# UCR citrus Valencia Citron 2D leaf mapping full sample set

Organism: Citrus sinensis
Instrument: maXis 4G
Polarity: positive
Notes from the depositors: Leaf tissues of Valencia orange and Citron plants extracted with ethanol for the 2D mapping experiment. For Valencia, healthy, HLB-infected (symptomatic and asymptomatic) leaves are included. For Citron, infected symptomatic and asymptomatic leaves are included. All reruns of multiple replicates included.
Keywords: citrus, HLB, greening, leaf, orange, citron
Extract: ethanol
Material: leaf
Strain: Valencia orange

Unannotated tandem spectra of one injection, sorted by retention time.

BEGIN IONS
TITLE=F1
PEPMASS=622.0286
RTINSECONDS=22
622.0284 999
540.0146 184
477.9888 111
287.9446 96
244.9277 87
183.8759 77
329.9630 73
316.9456 64
350.9730 64
558.0059 64
267.9409 62
250.9140 60
363.0337 60
400.8878 58
END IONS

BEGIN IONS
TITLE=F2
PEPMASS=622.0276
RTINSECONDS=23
622.0258 999
539.9966 110
245.9364 89
558.0165 63
250.9138 54
313.9512 54
443.9003 51
341.2620 49
411.9768 49
393.9629 46
328.9971 45
246.9176 43
289.9433 42
272.9355 40
END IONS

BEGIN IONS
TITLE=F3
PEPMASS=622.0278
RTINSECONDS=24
622.0294 999
540.0091 138
477.9861 100
475.9969 74
349.9617 72
351.9575 68
415.9701 61
530.3003 58
558.0297 56
123.9924 47
248.9251 47
254.9343 46
587.3381 46
229.9142 42
END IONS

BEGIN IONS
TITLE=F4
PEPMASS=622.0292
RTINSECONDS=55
622.0287 999
373.9662 165
228.9084 162
263.9068 129
478.9964 122
541.0128 112
534.6924 109
558.0122 109
378.9618 96
384.3246 96
287.9417 93
270.9835 89
182.9699 86
432.4996 86
END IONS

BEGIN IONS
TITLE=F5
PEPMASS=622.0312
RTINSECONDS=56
622.0328 999
477.9955 122
539.9979 106
441.8155 101
233.9857 99
331.9548 88
454.0582 88
274.9335 80
391.9780 80
225.9137 78
412.0070 70
210.9190 65
446.4898 65
147.0101 62
END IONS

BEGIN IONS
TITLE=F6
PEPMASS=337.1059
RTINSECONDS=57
337.1060 999
293.9079 79
319.0753 76
237.1405 74
264.9676 74
321.0414 71
184.0264 68
213.9205 66
323.1162 63
172.9539 60
162.9728 58
325.3676 55
297.0883 53
258.8550 50
END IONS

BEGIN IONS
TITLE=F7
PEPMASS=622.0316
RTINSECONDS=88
622.0284 999
540.0079 209
248.9482 90
536.9640 88
267.9328 71
351.9539 71
476.9786 69
186.9669 66
393.9715 66
394.0370 64
476.0026 64
496.0090 64
247.9253 62
421.9760 55
END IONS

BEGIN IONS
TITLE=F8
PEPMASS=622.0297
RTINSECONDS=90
622.0280 999
540.0059 228
148.9697 138
430.9634 135
274.9465 121
460.8170 114
476.0001 114
535.6423 114
289.9443 97
539.9670 97
234.9156 93
165.9458 90
393.9869 90
147.0536 86
END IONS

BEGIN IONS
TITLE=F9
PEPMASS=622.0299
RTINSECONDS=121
622.0302 999
540.0049 101
267.9364 56
564.7496 53
595.5021 50
274.9437 48
435.0088 48
469.2209 46
571.0771 46
305.0486 45
297.0102 43
426.7243 42
243.9484 40
167.9361 38
END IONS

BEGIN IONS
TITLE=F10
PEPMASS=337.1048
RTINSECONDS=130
337.1058 999
222.0380 142
91.0555 138
225.0479 138
242.9805 138
309.0767 133
267.9355 125
246.0066 121
105.0371 117
271.9304 117
272.1393 113
280.8918 109
124.0129 101
242.0906 101
END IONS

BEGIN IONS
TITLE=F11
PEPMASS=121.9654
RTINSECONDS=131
121.9656 999
101.5238 147
109.5260 98
115.9608 98
END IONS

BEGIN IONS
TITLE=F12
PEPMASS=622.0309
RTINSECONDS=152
622.0289 999
540.0159 132
367.9408 97
415.9877 82
244.9266 77
249.9205 72
271.9341 72
463.1191 72
475.9883 72
168.9812 67
203.9368 67
599.0444 67
408.7998 65
458.3927 65
END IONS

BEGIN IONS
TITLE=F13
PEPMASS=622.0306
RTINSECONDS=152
622.0289 999
290.8457 197
290.9321 114
455.9820 114
518.0962 88
283.0313 80
456.9432 78
515.0012 78
243.9520 75
476.0073 75
206.9736 70
274.9341 70
161.0078 65
539.9059 65
END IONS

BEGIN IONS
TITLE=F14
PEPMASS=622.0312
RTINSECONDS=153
622.0295 999
540.0041 143
289.9408 97
229.9555 93
254.8971 82
455.9820 67
247.9265 65
413.9920 63
285.9671 61
504.6768 61
534.3166 61
408.2326 57
476.0082 57
217.9920 55
END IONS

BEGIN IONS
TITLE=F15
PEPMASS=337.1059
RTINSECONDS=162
337.1039 999
292.8650 181
287.0110 115
251.9154 92
292.8303 92
255.2284 86
118.9763 83
244.9102 83
310.9647 80
220.9527 76
316.9128 76
323.0316 73
260.9079 70
318.8907 70
END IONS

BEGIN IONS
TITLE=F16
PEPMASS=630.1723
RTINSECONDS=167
303.0845 999
476.1159 766
630.1716 539
449.1405 262
359.0492 181
331.0970 179
465.1455 134
341.0332 109
179.0325 107
153.0164 105
305.0872 105
395.0593 99
85.0289 97
177.0564 93
END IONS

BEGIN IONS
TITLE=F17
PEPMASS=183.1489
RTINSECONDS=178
156.1391 999
183.1505 714
141.9580 266
157.1459 138
142.9638 126
159.9697 114
141.9915 97
168.0467 97
128.9502 65
145.0339 65
129.9796 63
151.9723 60
162.0561 60
107.9501 58
END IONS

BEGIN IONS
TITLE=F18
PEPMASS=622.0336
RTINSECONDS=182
622.0341 999
540.0065 175
415.9785 119
230.9985 82
407.8800 70
537.4096 70
245.9184 60
291.9332 50
619.3110 48
289.9243 46
311.9526 46
144.0058 44
229.9216 42
331.9668 42
END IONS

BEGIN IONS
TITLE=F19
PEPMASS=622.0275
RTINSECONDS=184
622.0275 999
373.9674 99
526.0032 89
455.9990 81
539.9980 81
233.9204 72
353.9695 70
291.0231 64
290.9429 56
617.4269 56
540.9471 54
189.9604 52
374.0177 52
202.0551 50
END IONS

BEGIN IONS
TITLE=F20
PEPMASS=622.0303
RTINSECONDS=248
622.0298 999
425.4281 100
498.5161 90
246.9212 74
274.9340 74
290.0202 72
244.9252 68
229.9292 64
282.9542 64
395.9605 64
534.1893 64
374.8660 60
404.8334 60
460.8206 60
END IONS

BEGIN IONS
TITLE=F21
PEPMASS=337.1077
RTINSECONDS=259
287.9578 999
164.9862 833
290.8718 777
179.0043 722
122.9657 694
163.0416 638
274.9889 610
290.0950 610
210.9875 583
223.1048 583
233.0459 583
285.1852 583
312.9495 555
330.8973 555
END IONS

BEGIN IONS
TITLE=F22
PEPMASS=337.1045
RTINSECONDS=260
337.1069 999
308.6956 104
296.0311 76
307.0790 72
237.1108 70
162.0855 68
187.9454 59
327.0580 59
141.1269 55
314.2128 55
258.9159 53
261.0042 53
281.9536 51
312.9227 51
END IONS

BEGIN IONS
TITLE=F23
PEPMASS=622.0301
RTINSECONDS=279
622.0343 999
558.0118 101
456.8271 86
479.0380 86
453.5538 81
236.9847 78
311.8327 78
485.4173 69
245.9347 63
329.0572 58
352.9575 58
400.9971 58
321.3656 55
349.9702 55
END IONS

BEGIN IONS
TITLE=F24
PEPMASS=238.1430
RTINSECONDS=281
238.1460 999
178.1234 543
213.9252 135
164.0662 129
156.9877 125
181.0487 112
159.9778 103
163.9896 103
219.0310 100
138.9552 96
176.9704 90
183.9155 90
163.0423 87
177.0545 84
END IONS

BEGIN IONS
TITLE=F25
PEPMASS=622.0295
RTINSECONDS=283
622.0306 999
565.2053 129
309.9419 86
255.0191 80
219.9791 74
533.8378 74
558.0091 72
204.9700 70
290.9389 70
229.9160 63
480.8327 63
273.2983 53
491.5672 53
522.5493 53
END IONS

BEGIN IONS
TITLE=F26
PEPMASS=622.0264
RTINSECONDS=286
622.0287 999
540.0065 183
582.8948 147
212.9118 133
368.3316 97
331.8633 88
325.3771 85
452.9304 85
517.1790 85
427.3471 82
519.0667 80
537.3116 80
412.0579 77
477.9971 77
END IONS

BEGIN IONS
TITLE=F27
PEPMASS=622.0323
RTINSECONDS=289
622.0276 999
503.3274 107
487.1373 105
167.9394 97
209.9549 97
539.9920 87
245.9354 79
267.9290 66
246.9854 63
456.9979 63
509.4917 63
558.0318 63
235.9119 60
227.9737 58
END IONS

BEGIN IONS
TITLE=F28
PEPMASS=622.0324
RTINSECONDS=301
622.0323 999
247.9287 136
300.3436 115
558.0703 101
187.9727 94
401.0172 94
290.9343 91
338.1852 87
475.9932 84
444.7907 80
477.9757 80
485.9027 80
595.9157 80
353.9530 77
END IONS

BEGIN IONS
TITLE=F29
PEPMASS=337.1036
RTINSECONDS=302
337.1051 999
296.9315 112
250.0904 110
319.1933 91
324.6875 88
289.1020 82
308.9044 82
321.9177 82
300.8824 74
318.9879 74
169.0141 71
308.0988 69
124.0103 63
252.9000 63
END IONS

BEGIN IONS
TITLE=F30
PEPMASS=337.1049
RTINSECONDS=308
337.1057 999
334.9788 147
281.9789 120
321.0536 94
310.9570 84
280.8425 77
272.9858 67
323.0659 67
307.9818 63
204.8601 60
258.9690 58
283.9889 58
298.9160 58
301.9521 58
END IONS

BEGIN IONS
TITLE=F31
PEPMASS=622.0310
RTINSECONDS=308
622.0319 999
558.0175 193
331.9516 149
234.9354 145
281.1315 131
248.9467 123
365.0385 118
221.9370 114
246.9164 114
248.9025 114
393.0678 114
289.9474 110
127.9885 105
241.9458 105
END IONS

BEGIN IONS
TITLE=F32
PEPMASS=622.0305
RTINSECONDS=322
622.0349 999
540.0021 189
435.8547 144
276.9196 132
609.5539 127
417.3174 123
287.9622 115
288.9151 115
387.3387 115
379.3583 111
409.3498 111
244.8614 103
424.0829 103
462.1783 103
END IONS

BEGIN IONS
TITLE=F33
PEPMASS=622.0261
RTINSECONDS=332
622.0295 999
548.4334 160
477.9810 139
393.9702 131
206.9785 118
245.9422 114
269.9341 101
443.7821 97
455.9926 97
285.9502 93
523.8827 93
537.0185 93
373.9635 84
115.0765 80
END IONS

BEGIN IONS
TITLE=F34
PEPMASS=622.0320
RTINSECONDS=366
622.0242 999
331.9575 177
455.9945 113
341.3889 110
489.8298 110
520.0208 96
248.9134 92
373.9762 92
167.9412 89
160.9662 81
155.0048 78
475.9850 78
506.9463 78
269.9345 74
END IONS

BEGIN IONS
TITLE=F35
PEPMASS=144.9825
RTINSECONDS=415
121.9662 999
144.9836 543
131.9621 519
123.9651 90
133.9616 51
END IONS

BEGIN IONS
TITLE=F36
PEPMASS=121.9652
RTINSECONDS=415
121.9647 999
98.9401 141
120.0335 97
END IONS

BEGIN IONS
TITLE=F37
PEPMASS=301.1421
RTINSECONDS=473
232.0013 999
144.9534 772
282.9637 704
193.1217 636
299.3546 613
282.2809 591
178.9636 568
205.0142 568
299.1867 568
148.9567 545
249.1850 477
216.9205 454
214.9082 432
294.9665 432
END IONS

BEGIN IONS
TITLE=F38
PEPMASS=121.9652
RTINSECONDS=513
121.9651 999
85.0261 104
98.9417 95
99.9441 79
END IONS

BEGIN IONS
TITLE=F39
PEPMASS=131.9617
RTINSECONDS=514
121.9653 999
131.9616 480
103.9458 190
120.0121 123
END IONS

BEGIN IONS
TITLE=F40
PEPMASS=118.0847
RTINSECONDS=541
118.0852 999
107.9413 113
END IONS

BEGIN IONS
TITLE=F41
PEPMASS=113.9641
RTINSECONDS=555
90.9998 999
91.9998 638
81.9952 602
104.0048 433
107.9581 421
113.9632 409
95.0071 361
103.0062 349
90.9480 229
102.9648 156
END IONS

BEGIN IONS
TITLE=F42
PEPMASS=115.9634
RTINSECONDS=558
92.0000 999
93.0004 893
102.0043 303
82.9941 259
104.0071 250
115.9631 178
105.0208 159
111.9359 149
84.9268 101
END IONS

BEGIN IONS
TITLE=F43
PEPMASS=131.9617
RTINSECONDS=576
121.9657 999
131.9600 263
118.0479 43
103.9469 26
123.9673 20
END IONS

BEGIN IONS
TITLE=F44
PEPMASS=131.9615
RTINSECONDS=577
121.9656 999
131.9627 268
123.9601 58
103.9529 57
109.9404 30
END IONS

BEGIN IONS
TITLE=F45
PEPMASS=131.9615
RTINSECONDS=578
121.9658 999
131.9606 511
123.9660 48
103.9538 29
END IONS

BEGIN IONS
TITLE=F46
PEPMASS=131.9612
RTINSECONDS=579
121.9660 999
131.9606 290
123.9636 67
84.9938 37
88.0018 33
117.9355 32
103.9476 26
80.9308 21
122.9750 21
END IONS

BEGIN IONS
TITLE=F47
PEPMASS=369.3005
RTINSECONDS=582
369.2968 999
333.3078 67
97.9896 64
169.1151 64
339.2294 61
213.0175 59
230.8649 56
124.0841 53
249.0709 51
317.8271 43
366.1470 35
END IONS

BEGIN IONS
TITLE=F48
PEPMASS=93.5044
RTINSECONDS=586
91.0014 999
92.0036 210
81.9951 156
87.9884 136
86.9935 132
END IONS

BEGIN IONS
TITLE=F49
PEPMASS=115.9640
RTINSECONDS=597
92.0002 999
104.0091 369
83.9947 268
82.9924 208
92.9486 134
END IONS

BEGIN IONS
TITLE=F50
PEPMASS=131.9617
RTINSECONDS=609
121.9655 999
131.9612 385
123.9671 105
103.9559 34
121.9414 33
107.9414 25
97.0080 23
117.9417 21
END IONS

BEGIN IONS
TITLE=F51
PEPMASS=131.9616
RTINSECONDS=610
121.9663 999
131.9638 667
123.9644 61
97.0627 31
122.9702 30
107.9502 26
102.8949 22
END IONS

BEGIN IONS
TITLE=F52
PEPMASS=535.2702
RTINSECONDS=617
535.2709 999
419.2281 217
447.2227 209
508.2871 172
434.2519 121
434.2046 98
433.2110 93
155.8844 76
403.2092 73
377.7708 71
507.2631 68
533.4122 66
435.2662 58
487.3679 58
END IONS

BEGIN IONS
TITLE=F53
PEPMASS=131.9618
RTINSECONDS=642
121.9663 999
131.9628 416
122.9722 54
123.9636 30
98.0050 28
109.9290 24
END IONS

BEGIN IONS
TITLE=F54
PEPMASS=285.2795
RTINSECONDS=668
285.2809 999
103.0772 151
191.1681 128
261.8683 108
247.0251 101
99.1171 91
245.8734 91
97.1003 84
117.0881 84
129.0031 81
219.0673 81
258.9720 77
95.0856 74
197.0329 71
END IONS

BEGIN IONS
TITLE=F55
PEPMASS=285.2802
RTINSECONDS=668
285.2810 999
103.0770 134
109.1053 101
117.0956 83
111.0140 77
215.2046 77
215.9922 77
266.1544 71
89.0602 68
237.2242 68
97.1001 65
167.1428 65
266.2610 65
181.0194 59
END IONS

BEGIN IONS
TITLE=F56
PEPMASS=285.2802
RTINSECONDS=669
285.2818 999
121.1031 137
261.8940 131
169.9558 88
274.9143 88
167.1460 77
101.0572 74
118.0871 74
187.1658 74
157.1223 68
181.1724 68
195.1756 66
89.0587 63
90.9719 60
END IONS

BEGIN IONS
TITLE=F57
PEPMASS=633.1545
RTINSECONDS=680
633.1560 999
371.1063 56
631.4056 56
387.8893 44
223.0658 40
355.0536 38
138.9517 35
317.2121 33
355.1023 33
411.1934 33
80.9466 31
225.0504 31
282.0392 31
300.0615 31
END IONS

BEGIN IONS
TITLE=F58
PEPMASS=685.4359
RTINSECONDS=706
685.4416 999
351.1869 68
87.9753 57
327.0753 57
509.4457 54
552.3145 54
384.1582 51
393.7214 51
211.0488 48
515.6614 48
519.3643 48
610.3521 48
309.7760 45
252.9768 42
END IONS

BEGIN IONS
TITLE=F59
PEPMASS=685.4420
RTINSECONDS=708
685.4374 999
285.0988 65
665.0026 65
313.1419 62
545.9282 58
168.0415 55
571.8120 51
240.9636 49
328.0918 49
364.9089 49
486.9919 49
168.0147 46
308.9351 46
353.2648 46
END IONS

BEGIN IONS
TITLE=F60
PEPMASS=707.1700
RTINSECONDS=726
707.1723 999
224.0642 74
447.1182 64
374.1005 62
372.1033 58
267.0283 46
448.1116 46
358.9955 45
403.8256 43
373.0981 42
704.5237 42
184.8869 39
649.8984 38
326.0383 36
END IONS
